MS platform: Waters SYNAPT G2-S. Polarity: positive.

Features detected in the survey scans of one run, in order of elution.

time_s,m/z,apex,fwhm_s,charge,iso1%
1734,527.480,8.0e2,5,-,-
1734,338.341,7.3e2,5,-,-
1734,241.232,6.7e2,3,-,-
1734,802.693,6.0e2,5,-,-
1735,613.180,9.4e2,23,-,-
1735,787.659,7.9e2,6,-,-
1735,487.487,6.8e2,6,-,-
1736,741.581,8.9e2,3,-,-
1736,531.512,8.8e2,14,-,-
1737,501.461,9.8e2,3,-,-
1737,713.511,8.5e2,10,-,-
1737,687.199,7.3e2,30,-,-
1737,833.233,7.2e2,11,-,-
1737,834.239,6.4e2,12,-,-
1737,446.082,1.1e3,4,-,-
1737,514.529,9.8e2,9,-,-
1738,527.477,8.5e2,27,-,-
1738,282.052,7.2e2,3,-,-
1738,604.601,6.9e2,4,1,54
1738,687.560,7.0e2,20,1,54
1739,685.551,6.9e2,7,-,-
1740,447.077,8.9e2,8,-,-
1740,457.270,7.9e2,24,-,-
1742,431.031,8.4e2,11,-,-
1742,358.012,6.8e2,6,-,-
1744,447.082,1.0e3,13,1,42
1744,282.050,7.8e2,8,-,-
1745,387.059,6.2e2,8,-,-
1745,504.103,9.3e2,11,-,-
1745,313.041,6.4e2,13,-,-
1745,682.597,6.1e2,12,-,-
1746,535.542,7.9e2,11,-,-
1746,816.685,7.0e2,9,-,-
1747,802.691,6.3e2,3,-,-
1747,630.620,6.3e2,9,-,-
1747,801.693,5.9e2,9,-,-
1748,501.464,1.1e3,7,1,30
1749,833.241,9.9e2,12,-,-
1750,711.609,7.4e2,15,-,-
1750,279.093,7.0e2,18,-,-
